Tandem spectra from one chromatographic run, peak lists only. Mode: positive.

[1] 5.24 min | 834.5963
184.073  13
236.237  7
474.465  4
492.477  31
492.514  3
500.485  3
510.489  2
518.481  5
540.474  37
654.536  2
664.471  23
689.501  4
705.391  2
723.548  14
804.512  4
816.580  29
816.621  7
834.588  100

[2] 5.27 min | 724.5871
146.981  2
540.475  12
541.479  67
664.469  10
665.471  100
722.247  3

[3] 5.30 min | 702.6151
125.000  4
184.074  100
185.076  28
684.553  6
700.336  5

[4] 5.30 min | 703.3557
86.098  2
125.001  3
166.064  5
184.074  100
185.077  29
186.079  7
684.558  6
685.573  4
701.400  4

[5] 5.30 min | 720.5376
184.071  4
184.096  1
185.082  1
186.082  1
262.249  1
280.264  3
346.021  1
370.263  1
444.216  2
461.809  2
500.484  7
500.510  2
518.492  8
650.420  3
680.430  5
690.997  12
718.242  4
720.537  100

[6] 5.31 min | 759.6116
184.073  43
576.494  2
683.566  2
701.559  100

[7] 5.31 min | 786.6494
86.099  10
184.073  14
186.078  1
195.033  1
198.088  1
350.163  1
568.315  2
603.440  2
677.502  2
715.571  4
715.602  1
728.519  2
768.575  2
786.649  100

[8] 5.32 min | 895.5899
184.073  20
701.560  100
895.591  20

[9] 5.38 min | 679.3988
59.064  5
184.072  11
185.078  3
621.345  9
679.391  100

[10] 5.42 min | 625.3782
116.967  12
195.035  100
237.085  12
431.114  11
431.348  5
565.138  3
587.067  3
616.373  4
625.386  42

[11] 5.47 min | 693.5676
86.098  1
124.998  2
184.072  20
185.075  12
186.079  16
186.098  2
187.076  3
187.083  1
188.082  3
693.573  100

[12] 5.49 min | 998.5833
184.073  13
804.554  100
922.439  3
998.581  23

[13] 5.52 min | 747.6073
184.073  41
546.787  1
689.559  23
729.580  3
729.598  3
747.599  100

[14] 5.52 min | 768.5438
162.955  3
184.073  26
185.086  2
310.305  11
361.274  5
690.477  2
709.429  28
709.472  2
711.540  6
738.518  3
749.578  1
768.547  100

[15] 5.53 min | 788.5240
184.073  24
594.485  12
729.453  6
730.539  100
788.529  66

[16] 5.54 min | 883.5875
184.074  30
283.017  3
689.559  100
786.536  5
800.943  2
823.458  4
823.515  3
883.587  24

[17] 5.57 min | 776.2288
184.074  26
207.029  8
223.063  14
266.999  14
281.049  25
341.019  27
355.068  53
371.102  55
415.044  7
429.087  12
445.122  43
503.103  16
519.136  12
698.339  6
730.520  11
741.193  12
752.542  8
776.226  100

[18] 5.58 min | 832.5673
184.073  20
503.331  2
534.265  2
566.492  2
606.417  4
607.422  4
646.432  3
649.497  2
676.458  2
687.491  13
719.483  3
772.489  3
773.515  3
774.552  4
774.573  3
802.491  2
802.525  2
832.567  100

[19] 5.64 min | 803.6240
184.073  4
203.143  2
219.175  100
220.178  77
221.181  20
620.473  7
730.470  4
744.464  7
786.533  31
801.009  2

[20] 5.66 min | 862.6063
184.073  14
264.269  8
502.499  4
520.513  28
526.338  2
538.524  6
802.523  6
802.550  3
804.558  100
844.621  26
862.616  58

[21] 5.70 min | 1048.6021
184.074  9
854.461  9
854.570  100
854.633  3
886.632  4
988.493  3
988.527  17
988.557  9
1046.599  3
1046.663  24
1048.599  22

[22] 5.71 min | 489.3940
121.119  4
131.087  10
135.082  7
149.096  7
151.078  13
165.093  10
177.092  30
191.145  13
233.153  7
291.230  4
333.294  2
359.292  5
411.368  18
429.372  100
461.414  7
489.391  95

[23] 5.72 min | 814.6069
184.074  16
631.470  14
755.461  16
756.554  100
814.607  15

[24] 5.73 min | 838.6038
184.073  15
578.526  2
780.556  100
838.606  17

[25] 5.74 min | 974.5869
184.074  11
780.553  100
974.583  23

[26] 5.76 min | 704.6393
86.099  2
125.001  6
184.074  100
185.077  34
686.569  7
702.349  5

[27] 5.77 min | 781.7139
86.099  2
125.001  6
184.074  100
185.077  34
779.082  13

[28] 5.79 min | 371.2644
95.090  3
116.968  14
162.948  29
195.031  6
195.048  7
222.018  13
264.267  24
362.261  41
362.292  5
371.269  100

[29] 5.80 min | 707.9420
86.098  3
125.001  3
184.074  100
185.076  59
186.078  71
187.082  18
689.580  4

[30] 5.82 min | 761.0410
184.077  8
185.079  3
186.078  2
478.323  7
478.341  3
520.509  4
524.312  12
542.494  18
597.484  3
603.395  2
632.916  6
666.477  2
666.490  7
682.446  4
703.570  5
703.597  1
758.608  3
761.038  100

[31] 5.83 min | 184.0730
56.059  3
58.072  1
71.077  10
86.099  19
86.110  5
98.984  27
125.001  38
184.072  100

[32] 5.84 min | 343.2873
60.084  2
71.086  2
82.062  2
82.075  4
86.101  14
124.999  15
166.070  2
184.074  100
221.228  3
236.236  14
256.259  10
264.268  97
343.288  40

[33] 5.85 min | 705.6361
125.000  4
184.074  100
185.077  38
186.078  17
687.571  5
703.353  3

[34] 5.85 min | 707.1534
125.001  10
184.074  100
185.076  36
186.079  26
705.561  4
705.580  6
705.599  2

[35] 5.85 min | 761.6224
86.102  2
184.073  47
701.368  2
703.574  100
756.529  2
761.632  8

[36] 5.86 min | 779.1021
184.075  100
185.088  6
573.485  3
595.460  11
719.475  15

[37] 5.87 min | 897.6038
184.074  24
703.574  100
897.606  11

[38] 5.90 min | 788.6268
125.000  1
184.073  23
502.329  1
599.501  1
605.511  1
647.500  11
730.545  1
770.618  1
782.568  2
788.627  100

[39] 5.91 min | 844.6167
184.075  4
252.269  1
264.268  10
282.279  1
490.491  1
502.498  5
504.513  2
520.509  5
682.556  1
785.455  2
786.573  1
806.575  1
844.613  100

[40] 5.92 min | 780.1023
86.096  3
125.002  6
184.073  100
186.085  4
595.484  2

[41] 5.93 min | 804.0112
124.999  6
166.056  6
184.074  100
185.078  35
370.360  3
502.382  4
521.356  10
600.498  3
620.478  13
744.459  6
745.487  5
745.559  56
782.605  6
783.559  18
783.586  16
785.987  3

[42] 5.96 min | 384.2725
55.060  1
71.076  2
86.098  3
104.105  2
118.920  10
125.004  3
136.929  4
162.947  42
184.071  3
222.020  6
253.160  1
262.253  14
262.269  3
266.161  2
369.268  3
375.268  36
381.144  5
384.274  100

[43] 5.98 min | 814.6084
86.098  7
184.074  46
198.090  3
627.537  2
631.474  5
673.515  5
755.454  6
755.483  6
756.558  100

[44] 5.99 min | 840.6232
184.073  21
653.548  4
657.476  3
781.477  3
782.569  100

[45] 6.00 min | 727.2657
184.073  100
586.488  18
667.476  24
668.495  5

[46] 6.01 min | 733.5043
125.000  3
184.074  100
185.076  17
731.233  3

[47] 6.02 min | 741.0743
184.073  100
528.519  6
599.517  48
599.545  14
681.495  33

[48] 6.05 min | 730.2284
125.000  5
184.073  100
711.565  3
728.282  4

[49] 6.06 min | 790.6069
125.000  2
184.072  37
184.089  6
369.360  4
649.512  13
732.552  100

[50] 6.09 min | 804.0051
184.074  100
185.077  13
783.605  4
785.621  4
801.105  5

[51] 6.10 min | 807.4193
86.099  2
125.001  5
184.074  100
185.077  14
805.010  7

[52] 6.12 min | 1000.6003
184.073  11
806.570  100
1000.602  19

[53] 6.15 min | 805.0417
86.097  3
125.000  7
146.981  9
166.062  5
184.072  50
184.856  3
185.076  3
313.280  4
478.323  5
489.233  2
496.335  6
526.329  5
599.502  12
621.485  100
622.497  5
745.479  83
745.528  3
782.570  37

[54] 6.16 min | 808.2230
125.000  5
184.073  100
185.076  14

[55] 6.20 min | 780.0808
184.074  89
185.079  10
186.072  13
758.568  76
759.578  100
760.576  50
760.615  7

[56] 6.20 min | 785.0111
86.098  2
125.000  5
184.073  100
185.076  28
186.077  10
782.090  4

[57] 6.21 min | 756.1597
124.998  9
166.064  14
184.073  100

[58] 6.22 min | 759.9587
86.099  4
125.000  11
184.074  100
184.855  3
185.076  35
757.168  8

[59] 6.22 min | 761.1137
86.098  3
125.000  6
184.073  100
185.076  31
186.078  10
758.161  3
759.569  5

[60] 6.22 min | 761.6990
125.000  3
184.074  100
185.076  44
186.078  33
187.081  4
759.162  4

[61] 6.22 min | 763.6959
127.005  5
184.074  100
185.076  59
186.077  51
187.080  20
188.083  11
623.504  7
761.161  6
761.555  4

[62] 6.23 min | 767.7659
124.999  4
184.073  100
185.076  14
482.370  3
624.505  13
625.510  12
625.542  4
626.515  66
758.569  80
759.573  79
765.149  4

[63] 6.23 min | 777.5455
184.075  7
185.078  2
319.192  5
478.306  3
478.331  18
502.328  15
575.499  14
637.438  8
649.410  4
777.547  100

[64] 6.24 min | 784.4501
125.000  4
184.073  100
185.076  25
186.078  8
782.095  4

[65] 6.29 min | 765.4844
623.502  10
624.505  100

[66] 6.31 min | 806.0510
184.073  100
185.085  5
621.494  11
622.481  8
623.484  35
746.465  10
746.495  12
747.483  22
747.584  10
780.562  5
784.568  15
784.587  5
784.612  8
785.591  62
785.640  8
786.591  9
786.612  14
803.981  8

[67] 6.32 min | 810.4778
125.001  4
184.074  100
185.077  22
186.078  8
808.023  4
808.584  5

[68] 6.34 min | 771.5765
184.073  17
185.077  1
302.256  2
385.262  3
386.272  2
387.243  1
579.536  4
580.541  22
580.575  2
581.538  17
581.561  3
582.542  55
630.489  4
740.505  1
754.560  11
771.573  100

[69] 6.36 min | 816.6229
184.073  52
504.342  3
675.442  4
675.538  8
758.571  100

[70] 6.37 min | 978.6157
184.073  10
784.586  100
978.613  19

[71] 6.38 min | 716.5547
184.073  15
575.504  100
716.545  75

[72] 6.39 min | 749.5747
184.074  60
185.078  17
186.080  12
293.304  9
359.257  100
360.264  93
361.272  21
362.274  24
388.255  13
389.264  21
390.279  53
391.279  38
391.296  20
483.259  8
483.275  8
608.515  57
731.537  9
747.172  10

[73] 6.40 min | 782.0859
125.004  3
184.073  100
327.298  6
579.537  17
627.536  4

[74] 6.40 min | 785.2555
86.098  3
125.000  7
184.074  100
185.077  3
782.091  2

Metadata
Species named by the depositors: Homo sapiens/Rattus norvegicus
Method: QTOF positive mode
Study: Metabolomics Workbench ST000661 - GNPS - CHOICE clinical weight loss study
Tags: Metabolomics Workbench, ST000661, MS analysis
Accession: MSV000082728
